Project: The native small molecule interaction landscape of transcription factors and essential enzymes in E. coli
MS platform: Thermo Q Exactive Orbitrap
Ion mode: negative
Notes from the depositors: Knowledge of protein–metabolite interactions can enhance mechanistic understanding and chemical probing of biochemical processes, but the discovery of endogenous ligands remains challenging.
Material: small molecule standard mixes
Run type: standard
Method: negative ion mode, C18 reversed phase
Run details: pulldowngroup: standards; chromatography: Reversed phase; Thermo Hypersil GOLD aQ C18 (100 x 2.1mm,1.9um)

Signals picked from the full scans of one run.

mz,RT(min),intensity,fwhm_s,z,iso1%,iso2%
236.881,1.13,1.5e4,4,-,-,-
374.917,1.13,1.2e4,6,-,-,-
344.953,1.13,1.2e4,7,-,-,-
582.836,1.13,1.2e4,6,-,-,-
484.905,1.13,1.2e4,8,-,-,-
458.906,1.13,1.1e4,7,-,-,-
278.926,1.13,1.0e4,4,-,-,-
438.878,1.13,9.7e3,10,-,-,-
334.967,1.13,6.8e3,7,-,-,-
224.989,1.14,9.2e4,8,1,13,19
230.937,1.14,6.4e4,8,-,-,-
344.926,1.14,5.7e4,8,-,-,-
436.935,1.14,5.0e4,7,-,-,-
196.976,1.14,4.5e4,8,-,-,-
404.929,1.14,3.9e4,8,1,25,-
212.971,1.14,3.8e4,9,-,-,-
360.895,1.14,3.7e4,8,-,-,-
386.896,1.14,3.3e4,9,-,-,-
474.883,1.14,2.6e4,8,-,-,-
290.949,1.14,2.3e4,8,-,-,-
178.995,1.14,2.3e4,8,-,-,-
328.948,1.14,2.2e4,9,-,-,-
300.988,1.14,2.0e4,7,-,-,-
308.954,1.14,1.9e4,9,-,-,-
244.959,1.14,1.8e4,7,-,-,-
212.949,1.14,1.7e4,7,-,-,-
318.956,1.14,1.6e4,9,-,-,-
290.999,1.14,1.5e4,4,-,-,-
346.971,1.14,1.4e4,8,-,-,-
324.917,1.14,1.4e4,7,-,-,-
296.949,1.14,1.4e4,8,-,-,-
504.859,1.14,1.3e4,8,-,-,-
452.879,1.14,1.2e4,8,-,-,-
338.977,1.14,1.2e4,7,-,-,-
346.951,1.14,1.2e4,7,-,-,-
474.953,1.14,1.1e4,6,-,-,-
334.896,1.14,1.0e4,6,-,-,-
520.832,1.14,9.6e3,8,-,-,-
258.939,1.14,9.2e3,6,-,-,-
422.902,1.14,8.5e3,6,-,-,-
284.267,1.14,8.0e3,39,-,-,-
168.981,1.14,7.7e3,6,-,-,-
214.960,1.14,6.8e3,6,-,-,-
276.968,1.14,6.3e3,6,-,-,-
342.930,1.16,3.8e4,9,-,-,-
202.886,1.16,1.6e4,41,-,-,-
250.990,1.16,7.4e3,26,-,-,-
332.901,1.16,6.8e3,7,-,-,-
196.993,1.16,6.8e3,4,-,-,-
284.857,1.16,6.6e3,18,-,-,-
364.935,1.18,1.3e4,28,-,-,-
308.099,1.18,8.5e3,21,-,-,-
194.926,1.20,7.2e3,31,-,-,-
199.804,1.22,8.0e4,39,-,-,-
201.801,1.22,1.8e4,33,-,-,-
258.857,1.22,6.1e3,26,-,-,-
378.836,1.22,5.9e3,10,-,-,-
295.889,1.22,5.5e3,30,-,-,-
204.884,1.22,5.5e3,18,-,-,-
302.891,1.22,5.3e3,23,-,-,-
280.911,1.24,8.4e3,20,-,-,-
241.933,1.24,6.3e3,27,-,-,-
548.797,1.24,6.2e3,27,-,-,-
506.798,1.24,5.8e3,24,-,-,-
182.945,1.24,5.1e3,21,-,-,-
454.855,1.24,5.0e3,14,-,-,-
439.849,1.24,4.7e3,11,-,-,-
478.806,1.24,4.7e3,10,-,-,-
234.977,1.26,5.3e4,29,-,-,-
242.103,1.26,2.6e4,22,-,-,-
185.002,1.26,1.1e4,65,-,-,-
190.014,1.26,9.5e3,38,-,-,-
442.840,1.26,6.6e3,27,-,-,-
324.898,1.26,6.2e3,26,-,-,-
374.846,1.26,5.3e3,9,-,-,-
221.851,1.26,5.2e3,7,-,-,-
272.899,1.26,5.0e3,23,-,-,-
152.010,1.27,7.4e4,72,-,-,-
234.920,1.27,3.0e4,84,-,-,-
243.033,1.27,2.9e4,116,-,-,-
213.022,1.27,9.9e3,20,-,-,-
243.062,1.27,9.8e3,19,-,-,-
215.914,1.27,8.2e3,40,-,-,-
526.829,1.27,6.9e3,28,-,-,-
294.946,1.27,6.5e3,31,-,-,-
237.026,1.27,6.1e3,7,-,-,-
184.990,1.27,5.2e3,10,-,-,-
235.920,1.27,5.2e3,29,-,-,-
232.997,1.27,5.0e3,17,-,-,-
347.075,1.27,4.2e3,10,-,-,-
197.002,1.29,1.9e4,68,-,-,-
172.990,1.29,1.9e4,33,-,-,-
172.006,1.29,1.7e4,66,-,-,-
329.114,1.29,1.1e4,8,-,-,-
201.981,1.29,6.2e3,16,-,-,-
244.998,1.29,6.1e3,29,-,-,-
310.897,1.31,8.9e4,7,1,9,89
314.892,1.31,2.9e4,6,-,-,-
370.909,1.31,1.6e4,7,-,-,-
299.104,1.31,1.5e4,4,-,-,-
